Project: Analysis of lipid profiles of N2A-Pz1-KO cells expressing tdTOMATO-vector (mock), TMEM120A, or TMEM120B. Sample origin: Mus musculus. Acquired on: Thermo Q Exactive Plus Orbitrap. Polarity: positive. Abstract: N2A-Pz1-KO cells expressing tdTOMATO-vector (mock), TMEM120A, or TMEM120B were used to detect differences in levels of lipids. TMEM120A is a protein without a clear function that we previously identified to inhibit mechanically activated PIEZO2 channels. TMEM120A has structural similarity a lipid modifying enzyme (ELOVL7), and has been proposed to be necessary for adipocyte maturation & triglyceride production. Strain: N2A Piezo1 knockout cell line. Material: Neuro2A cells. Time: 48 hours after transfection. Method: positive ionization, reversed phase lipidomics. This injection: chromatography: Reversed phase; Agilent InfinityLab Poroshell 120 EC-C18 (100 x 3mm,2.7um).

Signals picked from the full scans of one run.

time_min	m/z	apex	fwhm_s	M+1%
15.48	1578.425	2.0e5	10	-
15.49	370.201	7.3e5	458	-
15.49	784.702	6.8e5	11	52
15.49	842.744	4.9e5	14	-
15.49	922.807	4.2e5	12	61
15.49	936.822	4.1e5	12	-
15.49	895.815	2.6e5	19	-
15.49	758.723	2.3e5	10	54
15.49	951.758	1.9e5	17	-
15.51	878.744	9.7e5	11	58
15.51	903.761	9.1e5	17	-
15.51	1647.448	5.6e5	10	112
15.51	518.493	2.6e5	11	-
15.52	868.760	4.5e5	16	64
15.52	600.556	2.6e5	15	-
15.52	668.655	2.4e5	18	-
15.52	976.771	1.8e5	19	-
15.54	810.718	3.9e5	13	-
15.54	894.812	3.7e5	20	-
15.54	1646.447	3.3e5	9	-
15.54	843.747	3.0e5	14	-
15.54	724.646	2.0e5	13	-
15.54	244.190	2.0e5	138	-
15.55	712.644	1.1e6	13	51
15.55	756.743	5.3e5	11	56
15.56	770.759	4.0e5	11	52
15.56	425.399	2.6e5	13	-
15.58	703.620	9.3e5	11	54
15.58	663.628	9.0e5	11	48
15.58	691.620	7.3e5	12	54
15.58	842.708	6.9e5	13	61
15.58	714.697	5.4e5	9	45
15.58	681.639	2.3e5	9	-
15.58	811.721	2.0e5	13	-
15.58	753.716	1.9e5	8	-
15.58	397.367	1.8e5	11	-
15.59	738.660	1.1e6	11	52
15.59	665.644	1.1e6	13	49
15.59	621.618	1.0e6	13	45
15.59	661.610	7.4e5	14	46
15.59	729.636	6.4e5	11	47
15.59	528.535	5.0e5	9	36
15.59	669.639	4.1e5	11	-
15.59	904.763	3.4e5	19	35
15.59	950.754	3.0e5	19	-
15.59	1720.466	2.4e5	10	161
15.59	786.719	2.0e5	14	53
15.61	750.696	1.0e6	12	53
15.61	771.647	6.5e5	14	51
15.61	972.770	6.0e5	14	69
15.61	522.524	3.8e5	12	42
15.61	981.807	2.0e5	19	-
15.62	689.643	4.1e5	10	-
15.62	822.711	3.7e5	11	52
15.62	764.602	3.3e5	12	42
15.62	658.598	2.3e5	13	-
15.62	786.587	2.1e5	13	-
15.63	554.550	9.5e5	11	41
15.63	800.733	7.4e5	16	62
15.63	687.626	3.7e5	14	53
15.63	647.633	3.0e5	12	-
15.65	841.689	1.1e6	11	29
15.65	563.915	3.8e5	451	-
15.65	1797.484	3.6e5	10	100
15.65	980.804	3.6e5	19	-
15.65	648.593	2.0e5	14	-
15.66	897.755	8.2e5	25	-
15.66	603.532	7.2e5	13	37
15.66	581.550	6.3e5	12	44
15.66	764.676	5.8e5	12	54
15.66	868.722	4.9e5	14	58
15.66	826.748	4.6e5	17	54
15.66	712.681	3.8e5	15	56
15.66	383.330	3.4e5	33	-
15.66	938.838	2.9e5	11	-
15.66	726.662	2.8e5	12	37
15.66	826.670	2.5e5	11	53
15.68	854.744	1.7e6	11	56
15.68	882.733	1.5e6	13	64
15.68	690.581	1.4e6	10	49
15.68	828.649	1.1e6	11	53
15.68	708.686	2.8e5	12	-
15.68	760.754	1.9e5	9	-
15.69	840.686	1.7e6	11	-
15.69	520.509	8.0e5	12	39
15.69	341.305	5.9e5	14	22
15.69	548.540	2.7e5	13	-
15.69	1794.485	2.0e5	8	133
15.69	859.700	1.9e5	12	-
15.70	880.759	1.7e6	10	56
15.70	624.592	1.6e6	11	45
15.70	980.754	5.8e5	10	63
15.72	752.676	4.5e5	10	44
15.72	884.739	3.3e5	12	-
15.72	536.540	2.6e5	10	35
15.72	939.841	2.6e5	10	56
15.72	894.739	2.0e5	14	-
15.72	885.715	2.0e5	9	64
15.73	580.566	3.8e5	12	43
15.73	950.838	2.8e5	11	57
